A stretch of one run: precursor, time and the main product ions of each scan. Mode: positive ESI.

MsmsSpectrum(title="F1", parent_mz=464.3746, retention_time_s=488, ms2={464.378: 100, 74.098: 94, 88.115: 14, 434.338: 6, 171.135: 5, 447.104: 4, 162.949: 4, 447.419: 3, 425.319: 3, 381.211: 3, 343.021: 3, 123.082: 2, 86.103: 2})

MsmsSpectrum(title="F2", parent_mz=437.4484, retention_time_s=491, ms2={392.287: 100, 88.114: 84, 437.448: 78, 149.023: 71, 150.028: 24, 167.036: 17, 350.336: 15, 280.151: 10, 168.041: 10, 419.429: 8, 402.344: 8, 256.977: 7, 420.353: 6, 149.060: 6, 391.279: 6, 262.149: 5, 350.218: 4, 71.085: 3, 279.157: 3, 149.044: 3, 131.082: 2, 113.139: 2, 419.355: 2})

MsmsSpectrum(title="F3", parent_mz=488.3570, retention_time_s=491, ms2={488.358: 100, 471.331: 47, 428.331: 19, 427.829: 19, 359.206: 17, 419.327: 10, 233.199: 6, 133.086: 6, 57.075: 5, 418.838: 4, 97.078: 4, 88.114: 4, 121.064: 3, 147.081: 2, 233.184: 2, 418.817: 1, 89.066: 1, 277.211: 1})

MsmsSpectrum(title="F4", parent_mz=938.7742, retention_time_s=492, ms2={837.685: 100, 391.286: 46, 853.653: 31, 475.416: 23, 548.505: 19, 419.350: 16, 778.587: 16, 149.023: 15, 879.560: 14, 778.618: 12, 654.627: 11, 838.693: 9, 475.393: 7, 282.274: 7, 878.636: 7, 822.708: 7, 794.576: 6, 779.605: 6, 279.157: 6, 879.596: 5, 876.642: 5, 856.686: 5, 823.655: 5, 167.034: 5, 559.517: 4, 894.588: 4, 880.644: 4, 880.678: 4, 838.656: 4, 837.618: 4, 408.317: 4, 579.526: 3, 279.168: 3, 261.146: 3, 413.264: 3, 878.590: 3})

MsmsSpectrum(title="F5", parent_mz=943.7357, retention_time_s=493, ms2={943.742: 100, 413.265: 59, 553.462: 16, 842.676: 7, 856.670: 3, 883.682: 3, 838.697: 2, 837.682: 2, 601.424: 1, 925.741: 1})

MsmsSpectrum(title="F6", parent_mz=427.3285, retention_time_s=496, ms2={427.327: 100, 418.323: 19, 162.947: 11, 264.269: 8, 185.117: 3, 222.019: 3, 118.921: 2, 295.208: 2, 406.328: 1, 184.073: 1, 383.167: 1, 409.321: 1, 323.028: 1, 344.984: 1, 86.100: 1, 139.112: 1, 308.213: 1, 88.116: 1, 241.160: 1})

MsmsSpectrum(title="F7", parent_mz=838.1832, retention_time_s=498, ms2={778.608: 100, 654.616: 63, 838.181: 28, 779.611: 26, 655.620: 12})

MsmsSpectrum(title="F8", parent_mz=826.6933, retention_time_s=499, ms2={815.698: 100, 184.073: 24, 778.608: 23, 654.614: 10, 816.704: 4, 436.345: 2})

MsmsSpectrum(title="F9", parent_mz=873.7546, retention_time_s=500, ms2={815.700: 100, 873.749: 24, 184.073: 14, 786.601: 9})

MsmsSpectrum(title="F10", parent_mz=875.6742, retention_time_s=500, ms2={875.670: 100, 817.707: 49, 788.614: 13, 837.679: 12, 845.661: 11, 184.073: 8, 816.698: 7, 816.598: 6, 778.600: 5, 816.122: 3, 578.521: 3, 185.078: 2, 838.678: 2, 602.522: 2, 654.612: 2, 529.849: 2, 713.692: 2, 858.720: 1, 575.504: 1, 799.688: 1, 601.527: 1})

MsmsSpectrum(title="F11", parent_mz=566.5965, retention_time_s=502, ms2={566.596: 100, 59.063: 18, 476.310: 9, 549.544: 7, 531.532: 7, 549.389: 4, 549.570: 3, 476.810: 3, 88.115: 3, 549.516: 3, 175.143: 2, 484.303: 2, 109.110: 1, 506.313: 1, 264.266: 1, 363.187: 1, 265.272: 1, 310.317: 1, 549.501: 1, 548.580: 1, 530.531: 1, 176.154: 1, 299.306: 1, 268.266: 1, 133.090: 1, 506.840: 1, 479.307: 1})

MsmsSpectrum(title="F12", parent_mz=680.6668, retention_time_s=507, ms2={680.664: 100, 663.453: 42, 59.063: 11, 607.395: 11, 551.331: 6, 495.266: 5, 604.611: 2, 670.605: 2, 662.640: 2, 662.670: 2, 381.302: 2, 439.195: 2, 383.314: 1, 264.270: 1, 491.394: 1, 369.361: 1})

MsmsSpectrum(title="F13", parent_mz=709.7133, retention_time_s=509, ms2={709.705: 100, 88.115: 30, 622.623: 19, 664.454: 15, 604.620: 10, 59.062: 10, 604.597: 9, 89.116: 8, 282.273: 7, 692.517: 7, 608.414: 6, 608.390: 5, 650.514: 4, 264.262: 4, 60.066: 4, 649.501: 2, 341.259: 2})

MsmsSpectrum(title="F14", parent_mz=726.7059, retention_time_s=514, ms2={726.707: 100, 59.063: 8, 88.114: 5, 668.656: 3, 453.356: 2, 709.626: 2, 467.371: 2, 369.351: 1, 708.686: 1, 102.129: 1, 709.651: 1, 609.650: 1, 724.434: 1, 593.548: 1, 371.366: 1, 709.595: 1, 421.358: 1, 291.235: 1, 650.626: 1, 668.627: 1, 439.384: 1, 543.510: 1, 579.516: 1, 413.265: 1, 690.632: 1, 685.433: 1, 551.508: 1, 439.332: 1, 551.485: 1, 691.620: 1, 336.131: 1, 370.352: 1, 308.289: 1})

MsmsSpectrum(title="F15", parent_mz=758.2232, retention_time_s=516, ms2={758.222: 100, 281.051: 13, 503.107: 10, 429.089: 8, 184.073: 7, 341.019: 6, 415.036: 5, 355.070: 4, 221.085: 2, 147.065: 1, 207.033: 1, 326.965: 1, 741.198: 1, 266.996: 1})

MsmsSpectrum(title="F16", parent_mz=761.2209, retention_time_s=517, ms2={761.220: 100, 184.072: 13, 506.104: 5, 281.051: 4, 283.049: 4, 282.055: 3, 342.019: 3, 431.090: 3, 504.106: 2, 430.085: 2, 284.052: 2, 505.094: 2, 432.079: 2, 343.026: 2, 429.089: 2, 357.069: 2, 417.038: 2, 185.076: 2, 209.025: 2, 344.027: 2, 356.076: 1, 620.604: 1, 503.108: 1, 341.017: 1, 221.084: 1, 147.065: 1, 355.077: 1, 355.065: 1, 328.951: 1, 371.207: 1, 267.994: 1, 413.271: 1, 506.132: 1, 505.135: 1, 282.040: 1, 644.652: 1})

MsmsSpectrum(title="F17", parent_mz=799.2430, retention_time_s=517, ms2={799.251: 100, 391.284: 50, 392.286: 41, 149.024: 13, 184.073: 8, 740.471: 8, 59.062: 7, 280.165: 7, 739.557: 6, 279.155: 6, 737.455: 4, 59.069: 3, 167.035: 3, 113.133: 3, 150.029: 2, 392.314: 2, 261.148: 2, 739.581: 2, 71.088: 1, 409.315: 1})

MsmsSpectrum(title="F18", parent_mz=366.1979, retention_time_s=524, ms2={279.093: 100, 88.113: 46, 366.198: 22, 201.044: 11, 349.301: 3})

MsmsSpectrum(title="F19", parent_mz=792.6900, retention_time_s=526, ms2={792.679: 100, 88.113: 24, 310.311: 5, 385.277: 5, 184.073: 3, 746.602: 2, 705.490: 2, 467.373: 2, 651.534: 2, 634.461: 2, 537.491: 1, 620.465: 1, 453.360: 1})

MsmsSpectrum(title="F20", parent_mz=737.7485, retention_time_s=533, ms2={737.749: 100, 88.113: 42, 632.633: 28, 650.645: 11, 264.268: 4, 614.624: 2, 702.578: 1, 735.398: 1})

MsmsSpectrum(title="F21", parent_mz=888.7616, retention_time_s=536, ms2={853.726: 100, 888.757: 86, 573.486: 19, 599.506: 17, 575.499: 9, 571.471: 7, 597.484: 7, 835.717: 5, 871.737: 4, 601.515: 4, 787.597: 2})

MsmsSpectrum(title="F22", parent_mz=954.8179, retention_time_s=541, ms2={577.517: 100, 919.732: 30, 88.114: 28, 918.733: 23, 937.742: 19, 663.499: 15, 603.534: 13, 655.487: 12, 901.727: 10, 637.480: 10, 463.348: 9, 869.724: 9, 919.773: 9, 896.697: 8, 847.565: 8, 59.063: 8, 529.381: 7, 894.693: 7, 575.500: 6, 601.501: 6, 894.741: 5, 951.763: 5, 681.510: 5, 936.738: 5, 869.658: 5})

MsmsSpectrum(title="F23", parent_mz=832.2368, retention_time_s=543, ms2={832.239: 100, 355.070: 21, 281.051: 6, 429.090: 5, 221.085: 4, 503.105: 4, 773.514: 3, 649.518: 3, 184.073: 3, 341.019: 2, 415.035: 2, 577.126: 2, 575.512: 1, 815.205: 1, 489.047: 1, 147.068: 1, 266.996: 1, 207.031: 1})

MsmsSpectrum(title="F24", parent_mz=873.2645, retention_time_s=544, ms2={873.268: 100, 184.074: 23, 786.606: 8, 59.062: 6, 575.460: 2, 786.631: 1, 125.002: 1, 855.750: 1, 561.499: 1})

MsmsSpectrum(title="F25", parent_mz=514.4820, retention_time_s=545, ms2={514.481: 100, 88.113: 88, 413.265: 27, 497.400: 8, 100.108: 6, 415.219: 6, 329.219: 6, 328.191: 6, 133.086: 5, 427.211: 5, 497.453: 4, 102.129: 4, 329.200: 3, 328.204: 3, 427.224: 3, 285.192: 2, 134.095: 2})

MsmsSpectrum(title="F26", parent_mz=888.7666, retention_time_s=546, ms2={853.726: 100, 888.759: 99, 575.498: 18, 591.495: 12, 577.516: 10, 597.487: 10, 615.495: 9, 871.728: 9, 571.470: 8, 601.515: 6, 573.489: 5, 589.479: 5, 835.716: 4, 599.501: 3, 590.485: 3, 549.485: 3, 259.205: 2, 603.532: 2})

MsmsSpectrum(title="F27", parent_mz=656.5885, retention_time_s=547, ms2={656.581: 100, 439.377: 90, 411.355: 26, 591.373: 25, 369.346: 22, 495.437: 19, 309.047: 18, 467.410: 16, 383.318: 13, 266.141: 11, 639.557: 11, 621.425: 10, 281.010: 7, 639.419: 7, 183.174: 7, 549.292: 7, 621.571: 7, 337.080: 4, 109.102: 4, 551.507: 4, 383.333: 3, 591.407: 3, 579.320: 3, 281.024: 3, 355.227: 2, 355.279: 2, 639.383: 2, 252.983: 2, 523.470: 2})

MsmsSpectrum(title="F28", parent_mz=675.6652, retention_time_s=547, ms2={640.628: 100, 360.353: 25, 675.665: 12, 658.638: 3})

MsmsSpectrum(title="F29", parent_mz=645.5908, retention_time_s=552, ms2={281.185: 100, 463.394: 93, 98.986: 48, 459.285: 47, 183.210: 42, 460.287: 34, 133.086: 28, 628.469: 27, 57.075: 14, 460.269: 14, 255.193: 13, 222.146: 12, 85.100: 12, 177.116: 11, 99.118: 9, 291.249: 9, 113.134: 9, 178.117: 7, 88.111: 7, 131.068: 7, 134.087: 6, 459.259: 6, 628.486: 5, 71.084: 5, 89.069: 4, 89.061: 4})

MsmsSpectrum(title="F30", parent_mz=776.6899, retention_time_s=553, ms2={776.680: 100, 640.629: 27, 88.113: 13, 675.667: 10, 360.350: 6, 759.710: 4, 184.076: 4, 591.367: 4, 658.648: 3, 675.635: 3, 478.394: 2, 716.582: 2, 680.624: 2, 759.563: 2, 577.516: 1, 716.617: 1, 132.144: 1, 577.481: 1, 400.330: 1, 118.977: 1, 759.685: 1, 734.594: 1, 133.086: 1, 369.357: 1, 132.133: 1, 177.111: 1, 102.095: 1, 385.278: 1, 118.082: 1, 309.191: 1, 88.076: 1})

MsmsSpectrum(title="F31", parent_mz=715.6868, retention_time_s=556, ms2={715.685: 100, 633.592: 20, 442.351: 14, 370.354: 9, 680.560: 8, 59.064: 8, 165.087: 8, 324.331: 7, 269.226: 4, 149.129: 4, 499.416: 4, 165.101: 2, 325.339: 1})

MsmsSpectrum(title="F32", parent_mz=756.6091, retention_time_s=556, ms2={756.606: 100, 696.584: 30, 337.242: 16, 397.296: 2, 636.523: 2, 184.072: 1, 652.561: 1, 697.501: 1, 483.382: 1})

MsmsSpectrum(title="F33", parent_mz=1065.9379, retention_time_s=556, ms2={391.285: 100, 640.628: 60, 1065.948: 42, 675.660: 21, 917.749: 12, 1048.865: 12, 917.688: 12, 279.159: 11, 675.680: 10, 149.024: 10, 917.719: 8, 167.039: 5, 1005.712: 4, 360.361: 4, 261.150: 3, 408.318: 3, 882.746: 2})

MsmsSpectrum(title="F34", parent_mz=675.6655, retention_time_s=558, ms2={640.627: 100, 360.352: 16, 675.665: 11, 658.635: 3})

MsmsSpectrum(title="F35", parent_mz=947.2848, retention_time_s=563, ms2={947.284: 100, 59.063: 4, 884.550: 2, 887.583: 1, 911.399: 1, 805.579: 1, 862.598: 1, 912.550: 1, 887.496: 1, 865.554: 1})

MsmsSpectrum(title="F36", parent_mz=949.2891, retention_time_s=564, ms2={949.287: 100, 59.062: 3, 867.565: 2, 747.520: 1, 889.622: 1, 946.259: 1, 867.681: 1, 102.128: 1, 845.154: 1, 783.631: 1, 867.700: 1, 605.538: 1, 940.117: 1, 887.397: 1})

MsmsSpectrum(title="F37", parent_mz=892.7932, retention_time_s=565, ms2={857.758: 100, 892.791: 96, 577.518: 46, 601.518: 45, 575.502: 43, 603.535: 15, 875.764: 12, 839.747: 7, 573.487: 5, 593.508: 4, 619.521: 3, 827.660: 3, 591.505: 2})

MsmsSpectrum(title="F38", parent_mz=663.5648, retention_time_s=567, ms2={663.565: 100, 369.351: 47, 295.228: 15, 607.392: 13, 495.265: 11, 551.325: 9, 576.417: 7, 277.214: 7, 562.399: 5, 439.207: 3, 102.128: 2, 383.142: 2, 646.593: 2, 161.130: 2, 179.141: 1, 147.115: 1, 88.109: 1, 645.672: 1})

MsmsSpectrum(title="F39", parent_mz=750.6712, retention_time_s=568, ms2={750.666: 100, 88.113: 31, 563.494: 3, 453.393: 2, 715.608: 2, 451.370: 2, 477.395: 2, 549.480: 2, 449.364: 1, 575.494: 1, 491.408: 1, 493.416: 1, 551.489: 1, 715.577: 1, 577.514: 1})

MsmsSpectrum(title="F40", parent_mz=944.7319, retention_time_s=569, ms2={944.742: 100, 909.789: 21, 627.533: 3, 629.549: 3, 599.499: 3, 927.790: 2, 603.529: 1, 601.514: 1, 884.563: 1, 927.685: 1, 491.374: 1, 799.668: 1, 941.791: 1, 891.764: 1, 625.533: 1, 644.539: 1})

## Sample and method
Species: Rattus norvegicus
Study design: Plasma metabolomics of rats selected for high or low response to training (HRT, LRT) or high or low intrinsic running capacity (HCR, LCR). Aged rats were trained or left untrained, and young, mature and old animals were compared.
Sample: method: RP LC-QTOF; time: 14 week of age; material: plasma; sex: Male; strain: low capacity runner (LCR); treatment: untrained control
Dataset: Metabolomics Workbench ST000759 - GNPS - Age and exercise effect on metabolomics in rats
Tags: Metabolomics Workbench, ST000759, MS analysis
